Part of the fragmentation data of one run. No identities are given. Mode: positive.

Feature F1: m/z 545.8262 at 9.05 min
45.0326 (23), 51.0220 (8), 55.0535 (13), 59.0597 (100), 65.0379 (9), 67.0534 (9), 77.0381 (31), 79.0536 (15), 81.0693 (9), 85.0662 (12), 87.0435 (9), 89.0591 (15), 91.0538 (22), 93.0691 (9), 105.0693 (12), 115.0536 (8), 118.0525 (9), 119.0851 (8), 124.0456 (9), 133.0764 (27), 133.0993 (8), 198.0971 (11)

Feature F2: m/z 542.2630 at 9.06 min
45.0326 (25), 55.0535 (13), 59.0597 (100), 65.0379 (9), 67.0535 (8), 77.0380 (29), 79.0535 (15), 81.0693 (9), 85.0659 (9), 87.0435 (8), 89.0591 (17), 91.0538 (20), 93.0691 (9), 95.0848 (9), 105.0693 (14), 107.0851 (9), 115.0535 (9), 118.0524 (8), 119.0850 (8), 133.0768 (23), 133.0993 (8), 198.0972 (8)

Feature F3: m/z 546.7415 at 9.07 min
57.0326 (5), 59.0598 (100), 77.0378 (6), 79.0534 (6), 89.0591 (10), 91.0538 (7), 105.0693 (7), 107.0851 (6), 112.0775 (7), 115.0536 (5), 119.0850 (5), 128.0612 (6), 131.0690 (5), 133.0764 (61), 134.0793 (6), 138.0653 (7), 140.0722 (61), 172.1326 (7), 195.0878 (5), 198.0970 (39), 231.1118 (5), 347.2031 (18)

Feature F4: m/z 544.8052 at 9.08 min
45.0326 (26), 55.0534 (13), 57.0326 (10), 59.0597 (100), 65.0379 (9), 67.0534 (8), 69.0691 (7), 77.0380 (27), 79.0535 (14), 81.0693 (9), 85.0657 (8), 87.0434 (8), 89.0591 (17), 91.0537 (20), 93.0691 (9), 95.0848 (8), 105.0693 (13), 107.0850 (9), 115.0535 (9), 119.0849 (9), 133.0776 (17), 133.0995 (7)

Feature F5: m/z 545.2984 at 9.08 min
45.0326 (5), 57.0326 (8), 59.0597 (100), 77.0377 (7), 79.0534 (7), 89.0590 (9), 91.0538 (7), 95.0847 (5), 105.0692 (6), 115.0535 (5), 115.0745 (5), 119.0849 (5), 128.0614 (5), 131.0692 (5), 133.0779 (36), 134.0752 (5), 138.0652 (5), 140.0722 (33), 172.1327 (6), 177.1104 (5), 198.0970 (22), 347.2031 (27)

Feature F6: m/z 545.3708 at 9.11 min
45.0326 (23), 51.0219 (8), 55.0534 (12), 57.0326 (14), 59.0483 (17), 59.0597 (100), 65.0380 (8), 67.0534 (8), 69.0692 (7), 77.0380 (24), 79.0535 (11), 81.0693 (9), 89.0590 (12), 91.0538 (18), 93.0691 (9), 95.0847 (8), 105.0693 (12), 107.0850 (9), 115.0536 (8), 119.0849 (9), 128.0612 (7), 221.1070 (7)

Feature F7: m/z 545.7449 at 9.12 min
45.0326 (6), 57.0327 (12), 59.0484 (14), 59.0597 (100), 75.0434 (7), 77.0379 (9), 79.0535 (10), 89.0590 (9), 91.0538 (7), 105.0693 (6), 115.0535 (5), 115.0747 (8), 119.0851 (5), 128.0614 (5), 133.0825 (13), 133.0989 (7), 134.0711 (10), 140.0721 (6), 145.1005 (4), 347.2035 (45), 348.2067 (7), 365.1197 (5)

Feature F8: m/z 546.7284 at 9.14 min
45.0326 (5), 57.0327 (16), 59.0484 (17), 59.0598 (100), 73.0280 (6), 75.0434 (10), 77.0379 (8), 79.0535 (8), 89.0591 (8), 91.0538 (7), 97.0641 (5), 105.0693 (7), 107.0852 (5), 115.0746 (9), 119.0851 (5), 128.0613 (5), 133.0843 (13), 133.0989 (6), 134.0709 (8), 347.2031 (58), 348.2067 (9), 365.1197 (5)

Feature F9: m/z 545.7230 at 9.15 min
45.0326 (6), 57.0327 (19), 59.0484 (19), 59.0597 (100), 73.0279 (6), 75.0434 (13), 77.0379 (7), 79.0535 (7), 89.0591 (9), 91.0538 (7), 97.0640 (5), 105.0693 (7), 107.0850 (5), 115.0534 (5), 115.0746 (10), 119.0850 (5), 128.0613 (5), 133.0858 (14), 134.0708 (5), 207.0922 (7), 347.2032 (77), 348.2067 (12)

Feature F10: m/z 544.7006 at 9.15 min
45.0326 (26), 55.0535 (14), 57.0327 (25), 59.0484 (29), 59.0597 (100), 65.0379 (8), 67.0534 (9), 69.0691 (8), 77.0380 (19), 79.0535 (11), 81.0691 (9), 87.0435 (7), 89.0590 (13), 91.0539 (19), 93.0691 (9), 95.0848 (8), 105.0693 (13), 107.0850 (9), 115.0534 (7), 119.0850 (9), 128.0614 (6), 131.0845 (7)

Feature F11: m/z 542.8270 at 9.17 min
45.0327 (41), 55.0535 (14), 57.0328 (28), 59.0485 (34), 59.0597 (100), 65.0379 (8), 67.0534 (9), 69.0693 (7), 73.0279 (7), 77.0379 (17), 79.0535 (11), 81.0694 (9), 87.0435 (9), 89.0591 (25), 91.0539 (19), 93.0691 (10), 95.0849 (9), 105.0694 (13), 107.0851 (9), 115.0535 (8), 119.0851 (9), 133.0999 (7)

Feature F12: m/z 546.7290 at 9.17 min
45.0326 (9), 57.0327 (24), 59.0484 (25), 59.0597 (100), 73.0280 (10), 75.0434 (16), 77.0379 (5), 87.0434 (5), 89.0591 (26), 91.0538 (8), 97.0641 (5), 105.0693 (7), 107.0851 (5), 115.0746 (13), 119.0851 (5), 133.0856 (42), 177.1115 (19), 207.0919 (7), 347.2032 (98), 348.2067 (15), 503.3050 (20), 525.2866 (8)

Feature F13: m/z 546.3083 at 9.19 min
45.0326 (13), 57.0327 (22), 59.0483 (23), 59.0597 (100), 73.0280 (10), 75.0434 (15), 77.0377 (6), 87.0434 (7), 89.0592 (54), 91.0538 (8), 105.0693 (7), 115.0746 (12), 133.0855 (80), 177.1116 (37), 207.0922 (8), 221.1375 (10), 347.2032 (100), 348.2066 (15), 503.3052 (47), 504.3085 (11), 520.3318 (8), 525.2871 (18)

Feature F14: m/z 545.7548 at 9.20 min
45.0326 (15), 57.0327 (19), 59.0483 (20), 59.0597 (89), 73.0279 (7), 75.0434 (13), 87.0434 (7), 89.0591 (67), 91.0538 (7), 115.0745 (10), 133.0854 (100), 177.1116 (51), 207.0916 (11), 221.1374 (13), 256.0146 (10), 265.1634 (7), 347.2032 (83), 348.2067 (12), 503.3050 (64), 504.3086 (16), 520.3316 (11), 525.2872 (26)

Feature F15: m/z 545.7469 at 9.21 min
45.0326 (14), 57.0327 (17), 59.0484 (18), 59.0597 (79), 75.0434 (12), 87.0435 (7), 89.0592 (66), 115.0746 (9), 131.0696 (7), 133.0855 (100), 177.1115 (50), 207.0914 (15), 221.1375 (11), 256.0148 (19), 258.0116 (12), 265.1636 (7), 347.2031 (74), 348.2065 (11), 503.3051 (62), 504.3086 (15), 520.3315 (11), 525.2874 (24)

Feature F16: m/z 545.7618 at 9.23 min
45.0326 (15), 57.0326 (21), 59.0483 (23), 59.0597 (95), 75.0434 (15), 87.0435 (8), 89.0591 (69), 91.0537 (8), 98.9837 (8), 115.0745 (11), 133.0853 (100), 177.1115 (51), 207.0912 (22), 221.1374 (12), 256.0147 (36), 258.0117 (23), 347.2030 (89), 348.2065 (13), 503.3049 (62), 504.3085 (14), 520.3314 (11), 525.2870 (26)

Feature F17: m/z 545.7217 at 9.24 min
45.0326 (13), 57.0328 (22), 59.0484 (23), 59.0597 (100), 73.0278 (7), 75.0435 (16), 89.0591 (50), 91.0537 (8), 98.9837 (7), 115.0746 (11), 133.0854 (78), 177.1116 (38), 207.0913 (19), 221.1374 (9), 256.0147 (46), 258.0117 (27), 347.2032 (94), 348.2066 (14), 503.3053 (41), 504.3086 (10), 520.3313 (7), 525.2870 (17)

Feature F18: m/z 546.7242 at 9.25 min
45.0326 (9), 57.0327 (19), 59.0484 (19), 59.0597 (100), 73.0278 (6), 75.0434 (14), 89.0591 (27), 91.0538 (8), 105.0693 (7), 115.0745 (8), 119.0850 (5), 128.0614 (6), 133.0850 (50), 177.1116 (21), 207.0918 (10), 221.1369 (6), 256.0147 (39), 258.0116 (25), 347.2031 (75), 348.2068 (11), 503.3053 (20), 525.2867 (8)

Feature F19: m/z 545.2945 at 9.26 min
45.0326 (61), 55.0534 (13), 57.0327 (22), 59.0484 (28), 59.0597 (100), 67.0534 (9), 77.0379 (18), 79.0534 (13), 81.0692 (10), 87.0435 (10), 89.0592 (51), 91.0538 (20), 93.0691 (10), 95.0848 (8), 105.0694 (13), 107.0850 (9), 115.0536 (9), 119.0851 (9), 133.0840 (18), 133.0990 (9), 207.0914 (10), 256.0147 (11)

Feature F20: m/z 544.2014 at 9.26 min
45.0326 (6), 57.0326 (13), 59.0483 (16), 59.0597 (100), 75.0434 (10), 89.0591 (16), 91.0538 (7), 105.0693 (7), 115.0535 (5), 115.0745 (7), 119.0849 (6), 128.0613 (6), 133.0813 (34), 156.0879 (8), 177.1115 (11), 198.1342 (11), 207.0927 (6), 256.0147 (30), 258.0117 (19), 347.2032 (59), 348.2066 (9), 503.3047 (9)

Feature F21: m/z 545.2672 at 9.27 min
45.0326 (39), 55.0534 (14), 57.0326 (16), 59.0483 (22), 59.0597 (100), 67.0534 (8), 69.0692 (8), 77.0379 (21), 79.0534 (13), 81.0692 (10), 87.0435 (10), 89.0591 (31), 91.0538 (21), 93.0691 (10), 95.0848 (8), 105.0693 (14), 107.0851 (9), 115.0535 (9), 119.0851 (10), 133.0811 (14), 133.0992 (8), 198.1344 (10)

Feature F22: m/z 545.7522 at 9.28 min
45.0326 (5), 57.0326 (10), 59.0597 (100), 75.0433 (7), 89.0590 (10), 91.0537 (8), 95.0847 (5), 105.0694 (7), 107.0851 (6), 115.0537 (5), 115.0745 (5), 119.0850 (6), 121.0636 (5), 128.0614 (6), 133.0777 (47), 156.0875 (12), 177.1122 (7), 198.1344 (17), 256.0145 (16), 258.0114 (11), 347.2033 (39), 348.2066 (6)

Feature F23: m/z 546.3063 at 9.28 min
45.0326 (26), 55.0535 (14), 57.0326 (12), 59.0483 (19), 59.0597 (100), 65.0379 (9), 67.0534 (9), 69.0329 (9), 77.0380 (24), 79.0535 (13), 81.0693 (10), 87.0435 (11), 89.0592 (20), 91.0538 (20), 93.0691 (11), 95.0849 (8), 105.0693 (13), 107.0851 (9), 115.0535 (9), 119.0851 (9), 133.0782 (19), 198.1344 (14)

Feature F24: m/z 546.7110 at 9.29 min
57.0326 (7), 59.0597 (100), 75.0434 (5), 77.0379 (5), 79.0535 (5), 81.0694 (5), 87.0434 (5), 89.0590 (8), 91.0538 (7), 105.0693 (6), 107.0851 (5), 115.0535 (5), 117.0542 (5), 119.0851 (5), 128.0616 (5), 133.0766 (58), 145.1005 (5), 156.0876 (14), 198.1345 (21), 256.0146 (8), 258.0116 (6), 347.2034 (26)

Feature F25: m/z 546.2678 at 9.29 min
45.0326 (22), 55.0534 (14), 57.0326 (10), 59.0483 (18), 59.0597 (100), 65.0379 (9), 67.0534 (9), 69.0328 (9), 77.0379 (25), 79.0535 (15), 81.0692 (10), 87.0435 (13), 89.0591 (16), 91.0538 (21), 93.0691 (11), 95.0848 (9), 105.0693 (14), 107.0850 (9), 115.0535 (9), 119.0851 (9), 133.0771 (21), 198.1345 (17)

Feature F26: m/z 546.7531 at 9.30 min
57.0327 (5), 59.0597 (100), 77.0379 (5), 79.0535 (5), 87.0435 (5), 89.0590 (8), 91.0538 (7), 93.0691 (4), 95.0847 (5), 105.0693 (7), 107.0850 (5), 115.0535 (5), 117.0541 (6), 119.0851 (6), 121.0636 (4), 128.0614 (5), 133.0762 (64), 134.0788 (5), 145.1004 (5), 156.0877 (13), 198.1345 (19), 347.2032 (17)

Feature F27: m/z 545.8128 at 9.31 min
45.0326 (23), 55.0535 (14), 59.0483 (16), 59.0597 (100), 65.0379 (9), 67.0535 (9), 69.0329 (11), 77.0380 (25), 79.0535 (15), 81.0693 (10), 87.0435 (15), 89.0591 (15), 91.0538 (20), 93.0691 (10), 95.0849 (8), 105.0695 (14), 107.0851 (10), 115.0535 (9), 119.0850 (10), 133.0770 (21), 133.0996 (8), 198.1345 (14)

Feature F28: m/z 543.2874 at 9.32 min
45.0326 (20), 55.0535 (14), 59.0483 (13), 59.0597 (100), 67.0534 (9), 69.0329 (9), 69.0693 (7), 77.0380 (21), 79.0535 (14), 81.0695 (10), 87.0434 (13), 89.0591 (14), 91.0538 (22), 93.0691 (10), 95.0849 (8), 105.0694 (14), 107.0851 (9), 115.0538 (9), 119.0849 (10), 133.0768 (18), 133.0998 (8), 198.1343 (10)

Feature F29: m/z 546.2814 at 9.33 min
45.0326 (4), 58.0644 (5), 59.0597 (100), 77.0377 (5), 79.0534 (5), 87.0433 (5), 89.0590 (8), 91.0537 (8), 93.0690 (4), 105.0692 (7), 107.0849 (5), 115.0535 (5), 119.0850 (6), 121.0634 (5), 128.0614 (6), 131.0841 (5), 133.0768 (42), 145.1002 (5), 156.0876 (6), 177.1102 (4), 198.1342 (8), 347.2029 (11)

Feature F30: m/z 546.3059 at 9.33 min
45.0326 (20), 55.0534 (14), 59.0597 (100), 65.0379 (8), 67.0534 (9), 69.0328 (8), 69.0692 (8), 77.0379 (22), 79.0535 (14), 81.0692 (10), 87.0434 (11), 89.0590 (13), 91.0538 (21), 93.0690 (10), 95.0847 (10), 105.0693 (14), 107.0850 (10), 115.0535 (9), 119.0850 (10), 128.0613 (8), 133.0773 (13), 133.0998 (8)

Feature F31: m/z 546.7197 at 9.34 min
58.0644 (6), 59.0597 (100), 77.0379 (5), 79.0534 (4), 81.0692 (4), 87.0434 (5), 89.0590 (9), 91.0537 (7), 95.0848 (4), 105.0693 (7), 107.0850 (5), 109.0639 (5), 115.0535 (5), 119.0850 (6), 121.0634 (5), 128.0614 (6), 133.0780 (31), 145.1005 (5), 198.1343 (5), 248.1636 (5), 342.1474 (5), 347.2032 (11)

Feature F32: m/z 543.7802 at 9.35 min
45.0326 (21), 55.0534 (14), 59.0597 (100), 65.0379 (8), 67.0534 (9), 69.0329 (8), 69.0692 (8), 77.0379 (19), 79.0534 (12), 81.0693 (11), 87.0434 (10), 89.0590 (15), 91.0538 (22), 93.0690 (11), 95.0848 (9), 105.0693 (14), 107.0851 (9), 115.0535 (10), 119.0850 (10), 128.0613 (8), 133.0748 (9), 133.0998 (8)

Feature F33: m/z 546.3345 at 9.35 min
45.0325 (5), 58.0645 (6), 59.0597 (100), 77.0378 (5), 79.0534 (4), 81.0693 (4), 89.0590 (10), 91.0538 (8), 93.0691 (4), 95.0848 (4), 105.0693 (7), 107.0851 (5), 115.0535 (6), 119.0849 (6), 121.0636 (4), 128.0615 (6), 133.0808 (19), 145.1003 (5), 177.1100 (4), 248.1640 (5), 342.1471 (5), 347.2032 (11)

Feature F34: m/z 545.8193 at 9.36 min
45.0326 (22), 55.0534 (13), 58.0645 (8), 59.0597 (100), 67.0534 (9), 69.0692 (8), 77.0379 (18), 79.0535 (13), 81.0693 (10), 87.0435 (8), 89.0591 (14), 91.0538 (22), 93.0692 (10), 95.0848 (9), 105.0694 (14), 107.0850 (10), 109.0642 (7), 115.0534 (9), 119.0850 (9), 128.0614 (8), 133.0742 (7), 133.1000 (7)

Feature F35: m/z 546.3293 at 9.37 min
58.0645 (7), 59.0597 (100), 89.0590 (10), 91.0538 (8), 93.0691 (5), 95.0846 (4), 99.0435 (4), 105.0693 (8), 107.0850 (5), 109.0641 (4), 115.0536 (6), 119.0850 (6), 121.0637 (5), 128.0614 (6), 131.0844 (5), 133.0820 (15), 133.0989 (7), 145.1004 (5), 177.1109 (4), 248.1639 (6), 342.1471 (6), 347.2031 (11)

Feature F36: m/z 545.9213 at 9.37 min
45.0326 (25), 55.0534 (14), 58.0645 (8), 59.0597 (100), 65.0379 (7), 67.0534 (9), 69.0692 (8), 77.0379 (17), 79.0535 (12), 81.0693 (10), 87.0434 (8), 89.0591 (16), 91.0538 (22), 93.0692 (11), 95.0848 (9), 105.0693 (14), 107.0851 (10), 115.0536 (9), 119.0850 (10), 128.0614 (7), 131.0844 (7), 133.0999 (7)

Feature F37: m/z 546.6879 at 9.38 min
45.0326 (5), 58.0644 (8), 59.0597 (100), 77.0377 (5), 89.0590 (10), 91.0538 (9), 93.0691 (5), 95.0847 (5), 99.0434 (5), 105.0693 (7), 107.0851 (5), 115.0535 (6), 119.0850 (6), 121.0636 (5), 128.0614 (5), 133.0833 (15), 133.0988 (7), 145.1004 (5), 177.1103 (5), 248.1638 (6), 342.1471 (6), 347.2029 (11)

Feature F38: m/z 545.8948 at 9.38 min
45.0326 (25), 55.0535 (13), 58.0645 (11), 59.0597 (100), 65.0379 (8), 67.0534 (9), 69.0693 (8), 77.0379 (18), 79.0535 (12), 81.0692 (10), 87.0434 (8), 89.0591 (15), 91.0538 (23), 93.0691 (11), 95.0848 (9), 99.0434 (8), 105.0693 (15), 107.0850 (10), 115.0536 (10), 119.0850 (10), 128.0614 (7), 131.0845 (7)

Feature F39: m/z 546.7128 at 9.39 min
58.0645 (11), 59.0597 (100), 77.0378 (4), 89.0590 (10), 91.0537 (8), 93.0690 (5), 95.0848 (5), 99.0433 (5), 105.0693 (7), 107.0850 (5), 115.0535 (6), 119.0851 (6), 121.0637 (5), 123.0800 (5), 128.0614 (5), 133.0839 (13), 133.0990 (7), 145.1004 (5), 193.0964 (4), 248.1638 (6), 342.1476 (7), 347.2031 (11)

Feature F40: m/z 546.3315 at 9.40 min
45.0326 (24), 55.0534 (14), 58.0645 (12), 59.0597 (100), 65.0379 (7), 67.0534 (10), 69.0691 (8), 77.0379 (17), 79.0535 (11), 81.0693 (11), 87.0434 (8), 89.0591 (14), 91.0538 (23), 93.0691 (10), 95.0847 (9), 99.0434 (7), 105.0693 (15), 107.0851 (10), 109.0640 (8), 115.0536 (9), 119.0850 (11), 128.0614 (8)

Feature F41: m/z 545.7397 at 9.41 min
58.0645 (14), 59.0597 (100), 77.0377 (5), 89.0590 (10), 91.0538 (9), 95.0846 (5), 99.0434 (5), 105.0692 (8), 107.0850 (6), 115.0533 (6), 119.0849 (6), 121.0636 (5), 123.0800 (5), 128.0614 (6), 133.0842 (13), 133.0991 (7), 145.1004 (5), 193.0962 (8), 248.1638 (6), 277.1902 (7), 342.1473 (7), 347.2027 (10)

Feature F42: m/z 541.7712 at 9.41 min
45.0326 (23), 55.0534 (16), 58.0645 (14), 59.0597 (100), 65.0379 (8), 67.0535 (9), 69.0693 (9), 77.0379 (17), 79.0534 (11), 81.0692 (10), 89.0590 (14), 91.0539 (22), 93.0691 (10), 95.0849 (9), 99.0434 (8), 105.0693 (15), 107.0850 (10), 109.0642 (7), 115.0537 (10), 119.0851 (10), 128.0613 (7), 145.1004 (7)

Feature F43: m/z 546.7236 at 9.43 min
58.0645 (19), 59.0597 (100), 89.0590 (10), 91.0538 (9), 95.0848 (6), 105.0693 (8), 107.0851 (6), 115.0537 (5), 119.0849 (6), 128.0613 (6), 131.0695 (7), 133.0848 (13), 133.0991 (7), 177.1124 (6), 193.0965 (11), 207.0924 (6), 229.1322 (7), 247.1438 (6), 248.1638 (7), 277.1902 (12), 342.1473 (8), 347.2029 (7)

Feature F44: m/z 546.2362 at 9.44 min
58.0645 (19), 59.0597 (100), 89.0590 (15), 91.0538 (8), 95.0847 (6), 105.0692 (7), 107.0850 (6), 115.0535 (5), 119.0849 (6), 128.0616 (5), 131.0695 (7), 131.0840 (5), 133.0859 (19), 177.1116 (10), 193.0963 (10), 207.0921 (9), 229.1324 (7), 247.1436 (7), 248.1632 (6), 277.1900 (10), 342.1471 (7), 347.2023 (6)

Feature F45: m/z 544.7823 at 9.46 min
45.0326 (97), 55.0534 (16), 58.0644 (23), 59.0597 (100), 67.0534 (10), 69.0692 (8), 77.0378 (19), 79.0534 (12), 81.0692 (11), 87.0434 (13), 89.0591 (92), 91.0538 (25), 93.0690 (11), 95.0847 (10), 105.0693 (16), 107.0849 (10), 115.0535 (10), 119.0849 (11), 128.0612 (8), 131.0842 (8), 133.0864 (24), 207.0912 (12)

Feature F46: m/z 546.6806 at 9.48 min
45.0326 (10), 58.0645 (25), 59.0597 (100), 87.0434 (6), 89.0591 (48), 91.0538 (8), 105.0693 (7), 107.0850 (5), 115.0535 (6), 119.0848 (7), 121.0635 (5), 128.0613 (6), 131.0695 (8), 131.0837 (5), 133.0854 (73), 175.0952 (6), 177.1115 (44), 207.0929 (5), 221.1372 (12), 265.1634 (8), 309.1893 (6), 342.1476 (6)

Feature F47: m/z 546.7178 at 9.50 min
45.0325 (10), 58.0645 (30), 59.0597 (100), 87.0435 (6), 89.0591 (43), 91.0537 (9), 93.0689 (5), 105.0693 (8), 107.0851 (5), 115.0536 (6), 119.0850 (6), 128.0612 (6), 131.0692 (7), 131.0834 (5), 133.0854 (67), 145.1003 (5), 177.1115 (40), 221.1374 (11), 223.0592 (5), 265.1633 (8), 309.1894 (6), 342.1471 (6)

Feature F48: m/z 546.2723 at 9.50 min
45.0326 (100), 55.0534 (14), 58.0645 (27), 59.0597 (87), 65.0379 (7), 67.0533 (8), 69.0692 (7), 77.0378 (15), 79.0534 (11), 81.0692 (9), 87.0435 (12), 89.0590 (96), 91.0538 (21), 93.0690 (9), 95.0847 (9), 105.0693 (13), 107.0850 (9), 115.0536 (8), 119.0850 (9), 128.0612 (7), 131.0842 (7), 133.0860 (25)

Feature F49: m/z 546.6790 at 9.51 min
45.0325 (8), 58.0645 (34), 59.0597 (100), 87.0434 (5), 89.0591 (33), 91.0537 (9), 93.0689 (6), 105.0693 (8), 107.0849 (6), 115.0533 (6), 119.0850 (7), 128.0611 (7), 131.0697 (6), 131.0840 (5), 133.0854 (50), 145.1004 (5), 177.1115 (29), 190.0254 (9), 208.0358 (9), 221.1376 (8), 223.0593 (12), 265.1631 (6)

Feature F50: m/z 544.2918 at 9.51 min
45.0326 (83), 55.0534 (15), 58.0645 (33), 59.0597 (100), 65.0379 (7), 67.0534 (10), 69.0692 (7), 77.0379 (18), 78.0455 (10), 79.0535 (14), 81.0692 (11), 87.0435 (12), 89.0591 (78), 91.0538 (24), 93.0691 (11), 95.0848 (9), 105.0694 (16), 107.0851 (11), 115.0536 (10), 119.0850 (11), 128.0613 (8), 133.0866 (21)

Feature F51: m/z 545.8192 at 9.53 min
45.0326 (52), 55.0534 (14), 58.0646 (36), 59.0597 (100), 65.0379 (8), 67.0534 (9), 69.0691 (8), 77.0379 (19), 78.0455 (13), 79.0534 (13), 81.0692 (10), 87.0434 (11), 89.0592 (46), 91.0538 (22), 93.0691 (11), 95.0847 (10), 105.0693 (15), 107.0851 (10), 115.0535 (9), 119.0850 (10), 133.0851 (13), 133.0994 (9)

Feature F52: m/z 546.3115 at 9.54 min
45.0326 (35), 55.0534 (17), 58.0645 (41), 59.0481 (13), 59.0596 (100), 67.0534 (11), 77.0378 (19), 78.0454 (15), 79.0534 (13), 81.0691 (11), 87.0433 (11), 89.0590 (28), 91.0538 (25), 93.0689 (11), 95.0848 (10), 105.0692 (15), 107.0849 (10), 115.0534 (9), 119.0849 (10), 128.0611 (9), 133.0850 (9), 136.0613 (11)

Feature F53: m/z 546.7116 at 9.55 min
58.0645 (46), 59.0597 (100), 89.0589 (9), 91.0537 (9), 95.0848 (9), 105.0692 (8), 115.0534 (6), 115.0744 (6), 119.0849 (7), 131.0694 (14), 131.0832 (7), 133.0848 (11), 133.0991 (6), 136.0610 (10), 145.1004 (6), 154.1220 (17), 177.1119 (7), 184.1689 (10), 190.0253 (14), 208.0357 (13), 223.0591 (17), 402.1399 (7)

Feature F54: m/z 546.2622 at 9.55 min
45.0325 (25), 55.0534 (18), 57.0687 (9), 58.0644 (41), 59.0482 (19), 59.0596 (100), 67.0534 (14), 77.0377 (20), 78.0454 (11), 79.0533 (13), 81.0690 (10), 87.0433 (12), 89.0590 (20), 91.0536 (24), 93.0689 (12), 95.0847 (11), 105.0692 (14), 107.0848 (10), 115.0532 (9), 119.0849 (11), 133.0997 (8), 136.0610 (12)

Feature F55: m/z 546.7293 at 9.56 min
58.0645 (45), 59.0597 (100), 89.0589 (6), 91.0537 (9), 93.0690 (6), 95.0847 (13), 105.0691 (8), 107.0849 (6), 115.0534 (6), 115.0743 (8), 119.0850 (6), 128.0612 (7), 131.0701 (20), 133.0847 (9), 133.0995 (6), 136.0609 (9), 154.1221 (32), 184.1687 (11), 190.0251 (8), 208.0356 (8), 223.0592 (11), 402.1396 (7)

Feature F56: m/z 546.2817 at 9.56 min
45.0325 (19), 55.0534 (19), 57.0689 (9), 58.0645 (41), 59.0483 (22), 59.0596 (100), 67.0534 (17), 69.0691 (8), 77.0378 (18), 79.0533 (12), 81.0692 (11), 87.0434 (13), 89.0590 (16), 91.0537 (24), 93.0690 (12), 95.0847 (12), 105.0693 (15), 107.0849 (11), 115.0534 (10), 119.0849 (10), 133.0999 (8), 136.0611 (10)

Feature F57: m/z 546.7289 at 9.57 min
58.0645 (44), 59.0597 (100), 89.0590 (6), 91.0537 (10), 93.0689 (6), 95.0847 (16), 105.0692 (8), 107.0849 (6), 115.0534 (6), 115.0745 (8), 119.0849 (7), 121.0635 (5), 128.0612 (7), 131.0702 (22), 133.0848 (7), 133.0995 (6), 136.0611 (7), 145.1004 (5), 154.1220 (42), 184.1690 (9), 223.0588 (7), 519.3121 (6)

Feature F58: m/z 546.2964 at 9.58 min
45.0325 (20), 55.0534 (19), 58.0645 (39), 59.0483 (25), 59.0596 (100), 65.0379 (9), 67.0534 (17), 69.0690 (8), 77.0377 (17), 79.0534 (12), 81.0692 (12), 87.0434 (13), 89.0590 (15), 91.0538 (25), 93.0689 (12), 95.0847 (12), 105.0693 (15), 107.0849 (10), 115.0533 (9), 119.0849 (10), 128.0613 (9), 136.0615 (8)

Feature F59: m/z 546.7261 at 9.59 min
58.0645 (40), 59.0597 (100), 77.0377 (5), 89.0589 (5), 91.0537 (10), 93.0690 (5), 95.0848 (16), 105.0692 (8), 107.0850 (6), 115.0535 (6), 115.0745 (8), 119.0849 (7), 121.0635 (6), 128.0612 (6), 131.0701 (23), 133.0848 (7), 133.0996 (6), 154.1221 (44), 184.1689 (7), 236.1636 (6), 272.1385 (9), 519.3121 (6)

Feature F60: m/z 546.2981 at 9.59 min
45.0326 (19), 55.0534 (20), 58.0645 (38), 59.0483 (26), 59.0596 (100), 65.0379 (8), 67.0534 (18), 69.0692 (9), 77.0379 (19), 79.0534 (13), 81.0692 (12), 87.0434 (13), 89.0590 (14), 91.0538 (26), 93.0690 (13), 95.0848 (13), 105.0693 (15), 107.0850 (10), 115.0536 (10), 119.0850 (11), 128.0613 (8), 131.0838 (8)

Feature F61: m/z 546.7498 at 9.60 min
58.0645 (36), 59.0597 (100), 89.0589 (6), 91.0537 (11), 93.0690 (5), 95.0847 (14), 105.0692 (8), 107.0849 (6), 109.1004 (5), 115.0534 (7), 115.0745 (7), 119.0848 (7), 121.0635 (6), 128.0614 (6), 131.0703 (19), 133.0847 (7), 133.0996 (6), 145.1004 (5), 154.1221 (35), 236.1633 (7), 272.1383 (13), 519.3118 (5)

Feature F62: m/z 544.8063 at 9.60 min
45.0325 (19), 55.0534 (19), 58.0644 (32), 59.0482 (22), 59.0596 (100), 65.0379 (8), 67.0534 (16), 69.0692 (8), 77.0378 (18), 79.0534 (12), 81.0692 (11), 87.0434 (10), 89.0590 (14), 91.0538 (25), 93.0690 (13), 95.0847 (12), 105.0692 (15), 107.0849 (10), 115.0535 (10), 119.0849 (11), 128.0612 (8), 131.0840 (9)

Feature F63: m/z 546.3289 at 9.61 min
58.0644 (31), 59.0596 (100), 77.0376 (5), 89.0588 (6), 91.0537 (10), 93.0688 (6), 95.0848 (11), 105.0691 (8), 107.0848 (6), 115.0534 (7), 115.0743 (6), 119.0849 (7), 121.0635 (7), 128.0612 (6), 131.0693 (15), 131.0833 (7), 133.0849 (6), 133.0995 (6), 145.1004 (6), 154.1220 (23), 236.1634 (7), 272.1383 (16)

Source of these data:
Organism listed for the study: Water
This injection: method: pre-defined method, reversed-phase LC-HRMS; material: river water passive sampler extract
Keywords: Network
Repository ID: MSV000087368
